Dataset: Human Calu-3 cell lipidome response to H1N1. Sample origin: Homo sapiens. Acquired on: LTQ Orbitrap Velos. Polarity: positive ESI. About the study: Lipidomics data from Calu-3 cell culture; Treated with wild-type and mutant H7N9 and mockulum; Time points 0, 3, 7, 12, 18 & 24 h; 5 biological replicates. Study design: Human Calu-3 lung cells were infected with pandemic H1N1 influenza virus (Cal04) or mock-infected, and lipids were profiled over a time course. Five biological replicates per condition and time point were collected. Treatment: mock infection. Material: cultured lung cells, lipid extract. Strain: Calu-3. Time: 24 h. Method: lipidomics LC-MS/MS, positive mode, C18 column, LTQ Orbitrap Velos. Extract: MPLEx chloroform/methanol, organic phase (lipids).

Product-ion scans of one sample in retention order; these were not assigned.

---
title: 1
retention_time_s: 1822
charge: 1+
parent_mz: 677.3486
mz: [313.274, 377.323, 379.184, 394.059, 415.359, 420.320, 421.290, 427.226, 441.279, 461.466, 463.262, 514.000, 516.976, 531.372, 534.935, 558.690, 574.774, 580.353, 590.203, 592.146, 595.280, 602.901, 605.391, 614.821, 615.594, 619.257, 622.219, 633.306, 634.145, 645.295, 647.544, 651.030, 658.525, 659.492, 660.516, 670.661]
height: [16, 12, 9, 16, 8, 8, 26, 8, 15, 9, 9, 8, 18, 12, 11, 10, 10, 17, 28, 100, 9, 8, 8, 31, 12, 15, 11, 14, 36, 7, 8, 13, 40, 40, 19, 12]

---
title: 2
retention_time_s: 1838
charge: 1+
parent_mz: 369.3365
mz: [85.034, 123.133, 135.131, 147.122, 149.047, 161.150, 163.153, 187.035, 189.211, 203.175, 205.158, 215.197, 217.184, 229.228, 233.228, 243.269, 247.203, 249.209, 257.204, 259.239, 267.165, 271.191, 273.227, 281.064, 282.338, 285.287, 287.216, 299.290, 309.245, 311.201, 326.192, 327.143, 328.095, 339.369, 351.316, 352.305]
height: [63, 6, 12, 6, 5, 5, 5, 5, 7, 10, 12, 11, 8, 15, 24, 18, 7, 6, 15, 15, 75, 10, 9, 11, 5, 60, 15, 9, 21, 12, 5, 100, 6, 26, 50, 16]

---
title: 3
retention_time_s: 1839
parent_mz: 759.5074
mz: [177.113, 183.989, 185.054, 203.091, 219.103, 220.107, 280.992, 282.094, 283.084, 339.203, 342.088, 355.022, 416.032, 429.133, 430.174, 445.281, 475.166, 503.127, 504.144, 518.245, 569.641, 574.210, 605.609, 630.190, 674.334, 686.255, 699.448, 700.366, 701.349, 703.335, 723.247, 724.480, 729.094, 740.879, 741.635, 742.451]
height: [5, 29, 2, 7, 100, 1, 11, 7, 2, 2, 1, 1, 1, 4, 4, 1, 3, 5, 9, 4, 2, 4, 5, 3, 4, 13, 4, 2, 2, 3, 2, 2, 2, 3, 23, 59]

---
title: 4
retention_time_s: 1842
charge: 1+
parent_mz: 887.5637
mz: [286.899, 358.285, 517.159, 519.438, 532.538, 535.360, 539.535, 553.026, 561.523, 578.646, 584.583, 591.457, 622.632, 623.549, 626.661, 627.562, 637.355, 645.467, 682.629, 704.351, 744.670, 798.388, 800.576, 802.051, 803.159, 813.388, 827.494, 828.541, 830.473, 831.596, 843.500, 844.538, 851.490, 869.573, 878.113, 887.565]
height: [12, 5, 6, 11, 5, 5, 5, 6, 7, 9, 5, 7, 10, 11, 20, 88, 6, 5, 6, 9, 7, 5, 8, 9, 5, 8, 10, 8, 12, 14, 15, 11, 10, 44, 10, 100]

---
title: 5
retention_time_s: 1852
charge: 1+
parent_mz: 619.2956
mz: [361.163, 417.258, 451.163, 473.323, 479.263, 507.173, 533.392, 563.246, 563.872, 589.300, 601.618]
height: [8, 9, 2, 5, 1, 14, 5, 63, 2, 100, 2]

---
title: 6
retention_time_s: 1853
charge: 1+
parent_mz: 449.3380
mz: [125.032, 211.080, 243.207, 247.239, 265.229, 277.259, 283.148, 289.264, 303.252, 309.370, 313.337, 329.193, 335.244, 339.333, 341.196, 342.407, 346.977, 349.400, 351.746, 361.921, 364.951, 371.204, 373.225, 389.273, 393.305, 405.192, 406.339, 407.371, 413.255, 417.423, 420.289, 421.368, 431.256, 432.175, 434.170, 449.338]
height: [3, 3, 3, 3, 3, 3, 2, 2, 2, 3, 2, 5, 2, 3, 2, 3, 7, 2, 2, 3, 9, 2, 2, 16, 11, 6, 3, 2, 5, 3, 4, 2, 52, 18, 2, 100]

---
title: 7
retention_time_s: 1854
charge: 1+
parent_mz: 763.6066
mz: [105.996, 161.973, 168.107, 174.113, 184.073, 185.077, 186.077, 189.078, 219.175, 328.100, 328.127, 335.865, 393.294, 409.177, 435.189, 453.196, 490.422, 665.453, 703.894]
height: [2, 2, 2, 2, 100, 24, 11, 2, 4, 2, 4, 2, 5, 3, 4, 3, 2, 18, 2]

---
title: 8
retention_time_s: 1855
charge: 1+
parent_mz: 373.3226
mz: [101.060, 102.063, 103.063, 106.896, 111.044, 112.047, 113.047, 129.055, 130.058, 130.170, 131.059, 147.065, 162.857, 187.096, 215.749, 246.960, 257.992, 263.813, 267.210, 284.266, 289.891, 355.312, 360.411, 363.961, 370.211, 371.189]
height: [50, 20, 6, 5, 100, 48, 8, 78, 50, 4, 20, 13, 4, 41, 5, 8, 6, 4, 5, 23, 5, 6, 4, 5, 4, 5]

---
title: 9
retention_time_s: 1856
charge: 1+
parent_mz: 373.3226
mz: [101.048, 112.131, 129.064, 129.980, 130.984, 147.043, 148.076, 149.077, 187.104, 241.122, 242.156, 243.171, 245.157, 259.156, 260.181, 261.162, 263.230, 284.302, 311.281, 313.205, 315.047, 330.145, 331.188, 345.136, 355.262, 356.179, 357.102, 373.322]
height: [1, 2, 18, 9, 9, 19, 8, 14, 3, 15, 19, 24, 1, 19, 74, 100, 1, 5, 2, 3, 1, 2, 1, 2, 14, 5, 13, 9]

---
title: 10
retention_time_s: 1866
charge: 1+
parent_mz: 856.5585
mz: [184.048, 229.993, 414.796, 471.136, 488.197, 501.167, 572.338, 590.469, 596.544, 600.265, 638.382, 642.446, 653.330, 659.292, 668.389, 673.906, 698.272, 728.682, 738.854, 769.596, 770.566, 771.557, 776.545, 790.468, 796.531, 797.583, 798.551, 800.435, 807.185, 812.606, 824.629, 826.295, 829.355, 837.418, 838.435, 839.559]
height: [94, 10, 15, 6, 7, 7, 20, 7, 9, 8, 12, 10, 14, 7, 8, 14, 11, 6, 11, 100, 24, 38, 10, 8, 28, 16, 10, 18, 10, 19, 8, 10, 6, 6, 37, 12]

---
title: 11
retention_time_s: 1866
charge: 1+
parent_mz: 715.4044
mz: [491.154, 547.216, 603.278, 659.341, 715.404]
height: [2, 21, 100, 67, 43]

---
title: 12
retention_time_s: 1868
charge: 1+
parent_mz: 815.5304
mz: [184.027, 219.136, 283.302, 311.290, 311.941, 379.159, 407.364, 431.260, 477.287, 479.339, 481.334, 505.260, 556.459, 559.329, 582.462, 612.447, 630.059, 630.766, 674.889, 683.490, 715.401, 717.705, 725.355, 728.612, 730.462, 755.301, 756.444, 759.421, 770.509, 771.317, 772.565, 774.287, 783.600, 796.571, 797.660, 798.519]
height: [27, 4, 4, 3, 3, 3, 9, 29, 5, 12, 3, 100, 7, 7, 3, 3, 7, 6, 4, 3, 3, 6, 3, 9, 6, 3, 9, 3, 9, 6, 4, 4, 5, 6, 35, 13]

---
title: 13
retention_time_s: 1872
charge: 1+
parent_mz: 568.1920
mz: [309.270, 354.994, 371.100, 394.292, 418.753, 445.184, 463.272, 481.345, 483.043, 492.472, 503.147, 505.342, 506.362, 508.412, 510.319, 519.073, 523.518, 524.787, 549.482, 550.380, 551.405, 560.114]
height: [2, 1, 33, 1, 1, 1, 1, 1, 1, 2, 2, 2, 1, 3, 2, 100, 1, 2, 5, 16, 12, 2]

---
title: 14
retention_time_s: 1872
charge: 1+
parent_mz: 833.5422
mz: [107.049, 125.000, 147.080, 149.096, 163.112, 184.073, 185.077, 213.091, 219.174, 334.177, 380.182, 440.217, 486.223, 498.223, 546.260, 554.280, 592.265, 602.324, 746.483]
height: [66, 1, 3, 2, 100, 30, 3, 15, 80, 2, 11, 3, 25, 21, 5, 1, 15, 1, 4]

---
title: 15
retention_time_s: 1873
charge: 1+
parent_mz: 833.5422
mz: [183.971, 219.081, 471.291, 486.260, 577.338, 592.208, 592.995, 647.038, 648.252, 649.314, 702.528, 704.257, 735.557, 745.596, 746.483, 770.631, 773.561, 774.623, 790.329, 815.549, 833.550]
height: [2, 3, 1, 3, 1, 98, 2, 4, 100, 4, 2, 51, 1, 2, 5, 2, 2, 2, 1, 4, 13]

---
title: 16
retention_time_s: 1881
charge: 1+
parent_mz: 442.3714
mz: [129.001, 165.171, 209.082, 212.943, 219.172, 269.269, 271.147, 283.196, 284.221, 286.056, 289.222, 301.370, 303.264, 304.213, 309.268, 313.252, 325.389, 328.205, 329.952, 331.217, 339.412, 345.992, 357.228, 365.416, 368.413, 369.349, 382.222, 383.324, 387.301, 398.178, 400.263, 401.009, 406.264, 424.363, 425.263, 426.370]
height: [7, 22, 8, 7, 11, 15, 11, 8, 12, 7, 9, 8, 8, 6, 10, 22, 17, 10, 14, 37, 8, 7, 24, 6, 17, 50, 29, 25, 9, 11, 8, 18, 10, 70, 100, 10]

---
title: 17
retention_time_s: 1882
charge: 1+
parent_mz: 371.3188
mz: [101.060, 111.044, 116.968, 118.984, 129.055, 138.992, 147.066, 159.015, 184.857, 192.897, 195.036, 252.954, 266.998, 268.950, 285.009, 310.997, 329.008, 353.042, 355.070, 371.324]
height: [8, 18, 20, 2, 15, 1, 3, 3, 1, 3, 100, 1, 1, 7, 8, 6, 4, 2, 4, 2]

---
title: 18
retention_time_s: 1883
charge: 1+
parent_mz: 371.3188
mz: [110.986, 128.989, 146.970, 195.037, 241.083, 259.105, 268.252, 269.011, 283.109, 295.051, 310.982, 328.958, 343.229, 353.228, 354.129, 355.016, 362.179]
height: [2, 24, 20, 5, 32, 100, 2, 1, 2, 4, 6, 25, 1, 12, 3, 68, 1]

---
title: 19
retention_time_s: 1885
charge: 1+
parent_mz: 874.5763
mz: [336.190, 439.438, 489.453, 550.217, 556.247, 590.202, 592.442, 612.624, 616.596, 632.531, 659.834, 675.498, 689.671, 709.113, 712.539, 754.738, 763.628, 776.634, 779.173, 785.459, 787.580, 789.591, 811.462, 814.409, 815.456, 816.342, 830.332, 831.517, 838.330, 842.489, 845.991, 856.593, 857.601, 860.180, 864.995, 865.904]
height: [10, 10, 7, 6, 8, 24, 6, 8, 6, 6, 6, 10, 100, 6, 9, 12, 18, 14, 8, 6, 56, 9, 11, 14, 21, 7, 7, 9, 14, 11, 7, 92, 21, 8, 45, 22]

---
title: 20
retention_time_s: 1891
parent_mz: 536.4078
mz: [104.107, 125.000, 149.045, 167.056, 181.026, 184.073, 221.084, 223.063, 239.095, 240.099, 281.051, 299.062, 326.966, 341.018, 344.977, 359.029, 415.037, 503.106, 536.407]
height: [16, 1, 6, 1, 4, 5, 2, 1, 1, 6, 11, 13, 1, 1, 2, 2, 8, 1, 100]

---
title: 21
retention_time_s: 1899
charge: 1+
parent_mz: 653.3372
mz: [184.073, 223.053, 225.068, 227.047, 229.099, 241.062, 245.094, 255.078, 281.130, 283.109, 293.129, 297.125, 311.141, 313.120, 337.193, 339.173, 353.187, 367.204, 369.180, 391.105, 447.170, 485.146, 541.212, 597.274, 621.310, 635.322, 653.337]
height: [3, 1, 1, 1, 1, 1, 1, 2, 5, 5, 1, 2, 10, 1, 6, 1, 1, 9, 1, 1, 3, 1, 11, 57, 1, 1, 100]

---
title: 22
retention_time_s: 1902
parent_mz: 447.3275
mz: [99.083, 141.161, 149.065, 201.154, 220.236, 228.061, 229.161, 241.154, 242.248, 268.221, 281.108, 282.140, 289.207, 307.181, 329.354, 335.371, 337.118, 341.232, 349.263, 356.402, 371.128, 378.458, 381.368, 387.283, 389.305, 391.119, 401.266, 403.272, 411.119, 417.703, 419.225, 429.438, 430.430, 431.144, 432.385, 439.138]
height: [12, 61, 7, 5, 5, 34, 58, 15, 9, 5, 4, 6, 90, 49, 5, 14, 4, 6, 6, 5, 5, 4, 5, 30, 12, 10, 4, 7, 7, 7, 10, 100, 17, 39, 74, 11]

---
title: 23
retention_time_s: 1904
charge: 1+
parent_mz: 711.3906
mz: [328.170, 335.246, 337.219, 339.011, 343.290, 355.198, 380.942, 442.937, 447.228, 519.367, 522.525, 527.180, 528.932, 538.062, 566.043, 587.421, 591.684, 595.695, 609.158, 613.500, 622.379, 626.172, 651.162, 652.361, 653.433, 656.157, 659.838, 666.654, 667.515, 669.879, 675.604, 678.702, 693.313, 694.225, 701.853, 704.938]
height: [15, 14, 18, 16, 12, 12, 16, 16, 17, 12, 12, 10, 10, 12, 13, 17, 45, 11, 41, 43, 17, 50, 64, 15, 93, 25, 31, 11, 16, 13, 15, 15, 100, 43, 21, 11]

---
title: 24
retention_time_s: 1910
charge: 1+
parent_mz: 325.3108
mz: [69.060, 83.100, 95.096, 125.113, 133.123, 139.110, 151.105, 173.147, 177.113, 179.154, 180.108, 193.143, 207.095, 209.205, 211.027, 213.092, 233.241, 237.157, 239.229, 247.236, 249.231, 253.272, 255.155, 257.264, 263.870, 265.052, 267.150, 268.964, 279.222, 281.188, 283.249, 284.066, 289.263, 293.151, 307.232, 308.251]
height: [41, 2, 4, 5, 3, 5, 7, 5, 3, 4, 3, 4, 3, 3, 6, 7, 11, 7, 3, 8, 3, 21, 6, 100, 3, 17, 6, 3, 4, 7, 22, 4, 18, 3, 99, 12]

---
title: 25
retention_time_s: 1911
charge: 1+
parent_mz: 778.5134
mz: [184.115, 184.943, 283.025, 284.081, 420.446, 425.286, 460.131, 468.294, 478.900, 496.350, 510.193, 512.200, 517.361, 550.367, 588.367, 593.760, 595.479, 637.130, 638.225, 654.746, 677.612, 678.617, 680.494, 717.525, 719.539, 720.504, 721.896, 722.570, 735.473, 742.706, 743.488, 750.700, 760.494, 761.485, 769.783, 773.210]
height: [90, 22, 100, 17, 13, 12, 15, 8, 8, 70, 11, 10, 24, 15, 11, 20, 12, 23, 13, 17, 27, 15, 15, 8, 91, 9, 19, 9, 12, 41, 19, 9, 97, 15, 39, 8]

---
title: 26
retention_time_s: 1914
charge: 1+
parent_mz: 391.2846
mz: [71.080, 113.054, 148.936, 166.933, 246.976, 251.068, 260.958, 275.114, 279.093, 373.270]
height: [7, 25, 80, 19, 3, 2, 24, 2, 100, 2]

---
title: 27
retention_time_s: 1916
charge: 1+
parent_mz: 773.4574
mz: [184.092, 185.021, 352.265, 361.097, 369.239, 385.131, 388.128, 445.226, 504.411, 527.479, 533.498, 544.464, 547.943, 564.568, 589.533, 609.069, 611.613, 616.576, 633.147, 648.174, 671.586, 675.522, 681.388, 685.551, 688.209, 691.571, 713.473, 714.565, 716.020, 729.619, 730.537, 737.541, 755.392, 756.381, 757.965, 763.928]
height: [100, 18, 5, 5, 4, 6, 6, 5, 6, 5, 6, 6, 8, 5, 5, 7, 5, 5, 20, 7, 14, 11, 7, 5, 6, 7, 39, 52, 11, 4, 10, 10, 59, 14, 8, 10]

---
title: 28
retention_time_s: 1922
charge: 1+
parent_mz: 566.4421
mz: [104.107, 105.110, 111.093, 117.117, 122.029, 125.001, 149.124, 180.906, 184.073, 192.167, 228.827, 320.689, 427.015, 471.188, 566.443]
height: [100, 31, 4, 4, 4, 5, 4, 4, 21, 5, 4, 4, 5, 4, 46]

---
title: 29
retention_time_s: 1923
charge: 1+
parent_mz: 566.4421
mz: [311.366, 369.349, 372.198, 378.224, 415.162, 417.393, 446.269, 448.319, 450.799, 467.560, 477.042, 478.260, 479.091, 481.049, 482.087, 482.734, 492.420, 503.362, 504.395, 505.442, 506.331, 507.278, 508.545, 522.155, 523.144, 530.332, 531.369, 534.289, 536.921, 546.473, 547.306, 548.375, 549.400, 550.041, 557.165, 558.095]
height: [2, 100, 3, 2, 2, 2, 6, 3, 2, 3, 2, 5, 3, 3, 3, 2, 2, 2, 2, 4, 5, 8, 9, 2, 3, 3, 5, 3, 4, 2, 4, 37, 23, 3, 5, 3]

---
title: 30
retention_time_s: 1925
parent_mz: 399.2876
mz: [95.086, 98.984, 101.060, 101.096, 106.889, 109.101, 111.044, 111.117, 121.065, 129.055, 135.116, 143.010, 145.101, 147.081, 149.130, 161.096, 173.096, 175.111, 177.126, 199.073, 243.101, 245.153, 247.243, 251.180, 255.175, 269.190, 273.186, 289.248, 299.161, 309.281, 352.139, 353.324, 363.302, 371.333, 381.316, 399.289]
height: [2, 2, 6, 5, 1, 2, 14, 1, 2, 10, 2, 5, 1, 2, 1, 1, 3, 1, 1, 39, 1, 2, 3, 1, 1, 2, 1, 1, 10, 1, 1, 1, 2, 1, 15, 100]

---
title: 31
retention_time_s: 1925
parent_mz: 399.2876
mz: [129.066, 199.061, 201.145, 219.112, 229.140, 237.123, 241.168, 243.203, 245.124, 247.189, 251.191, 255.140, 269.167, 273.299, 283.280, 285.232, 287.201, 299.128, 299.887, 309.288, 311.052, 315.218, 323.281, 325.251, 339.225, 341.150, 343.084, 353.230, 355.046, 363.291, 367.271, 371.384, 381.271, 382.179]
height: [1, 9, 1, 1, 1, 1, 1, 2, 2, 2, 1, 13, 2, 5, 1, 2, 2, 100, 1, 1, 1, 1, 2, 1, 11, 1, 4, 2, 2, 5, 1, 3, 30, 1]

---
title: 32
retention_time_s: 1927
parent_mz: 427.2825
mz: [111.031, 128.994, 141.181, 185.126, 269.165, 283.270, 287.203, 301.160, 315.180, 324.390, 349.288, 367.281, 369.280, 391.282, 409.332, 410.263]
height: [4, 17, 4, 1, 100, 1, 28, 2, 3, 1, 1, 4, 2, 1, 8, 3]

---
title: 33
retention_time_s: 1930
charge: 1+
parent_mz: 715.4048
mz: [184.073, 547.216, 603.278, 659.341, 715.403]
height: [2, 16, 100, 33, 18]

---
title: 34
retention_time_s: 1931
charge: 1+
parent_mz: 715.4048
mz: [603.268, 655.516, 659.309, 660.078]
height: [12, 1, 100, 4]

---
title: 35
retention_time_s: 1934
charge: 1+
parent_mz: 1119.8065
mz: [420.826, 432.979, 631.582, 670.362, 676.220, 770.870, 837.394, 838.185, 854.762, 896.508, 930.654, 1015.855, 1033.548, 1034.666, 1060.697, 1062.105, 1067.739, 1069.448, 1070.803, 1075.557, 1084.109, 1087.341, 1090.879, 1095.997, 1101.492, 1102.453]
height: [38, 11, 22, 15, 24, 45, 17, 29, 41, 13, 35, 12, 34, 24, 10, 100, 15, 19, 31, 44, 35, 26, 25, 15, 13, 60]

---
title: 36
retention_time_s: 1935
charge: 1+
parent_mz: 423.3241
mz: [165.166, 169.078, 191.173, 207.234, 211.185, 235.166, 271.267, 279.251, 293.231, 297.080, 309.277, 311.130, 317.169, 325.069, 335.021, 338.174, 339.266, 347.227, 352.744, 363.177, 363.925, 365.113, 367.306, 368.288, 369.213, 377.407, 380.350, 381.168, 382.241, 387.404, 388.132, 391.316, 393.389, 405.284, 406.240, 414.873]
height: [3, 3, 4, 2, 3, 3, 3, 3, 8, 4, 5, 3, 2, 4, 4, 5, 3, 4, 3, 16, 4, 5, 13, 3, 2, 6, 11, 3, 5, 3, 4, 4, 4, 100, 21, 27]

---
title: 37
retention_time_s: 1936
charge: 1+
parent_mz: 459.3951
mz: [148.994, 171.223, 183.994, 221.187, 255.187, 295.207, 307.286, 311.279, 318.249, 319.225, 327.136, 329.270, 339.279, 340.335, 342.129, 347.143, 361.297, 371.371, 373.057, 373.912, 375.290, 385.176, 386.399, 387.070, 388.111, 399.251, 400.206, 401.236, 402.296, 403.311, 415.366, 417.155, 423.510, 431.378, 441.365, 442.327]
height: [23, 8, 9, 5, 6, 5, 5, 10, 6, 6, 12, 6, 8, 11, 6, 8, 19, 12, 6, 11, 14, 13, 9, 5, 5, 31, 11, 8, 8, 100, 16, 8, 11, 12, 83, 29]

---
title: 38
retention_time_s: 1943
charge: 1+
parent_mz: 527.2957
mz: [91.021, 93.037, 105.037, 109.032, 123.047, 131.052, 133.032, 143.052, 145.068, 157.104, 159.021, 161.063, 175.079, 175.115, 177.013, 189.013, 207.024, 207.059, 215.083, 227.145, 257.157, 259.091, 289.102, 307.111, 321.128, 323.176, 335.124, 339.154, 353.132, 357.165, 395.217, 413.226, 439.209, 465.259, 495.268, 527.295]
height: [7, 3, 24, 13, 52, 5, 9, 32, 27, 6, 7, 80, 28, 38, 8, 3, 6, 5, 4, 6, 3, 40, 100, 3, 30, 5, 8, 22, 6, 9, 75, 3, 5, 4, 6, 13]

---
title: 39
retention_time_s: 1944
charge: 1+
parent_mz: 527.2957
mz: [143.037, 175.167, 207.051, 227.285, 257.148, 259.110, 283.167, 288.012, 289.073, 290.030, 321.121, 339.189, 353.175, 357.219, 377.156, 395.243, 413.211, 426.444, 427.250, 439.239, 442.326, 453.321, 465.192, 467.115, 468.312, 469.393, 471.334, 483.337, 495.306, 509.367, 510.457, 518.633]
height: [5, 4, 1, 1, 2, 5, 2, 2, 100, 1, 99, 1, 2, 13, 2, 52, 15, 1, 1, 9, 1, 2, 2, 1, 1, 1, 3, 1, 26, 11, 10, 8]

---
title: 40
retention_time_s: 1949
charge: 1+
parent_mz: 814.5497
mz: [184.031, 207.988, 221.083, 435.212, 446.289, 459.181, 460.374, 464.451, 478.371, 550.611, 564.351, 596.267, 597.994, 607.729, 614.636, 624.596, 629.560, 634.371, 642.443, 691.424, 700.418, 715.380, 716.626, 727.541, 729.383, 730.117, 754.184, 755.503, 756.483, 758.288, 770.667, 771.599, 776.547, 778.597, 796.558, 797.411]
height: [39, 16, 5, 13, 7, 5, 7, 7, 10, 12, 5, 9, 8, 19, 6, 7, 66, 7, 7, 11, 5, 5, 25, 18, 13, 6, 11, 46, 21, 14, 19, 12, 9, 17, 100, 56]
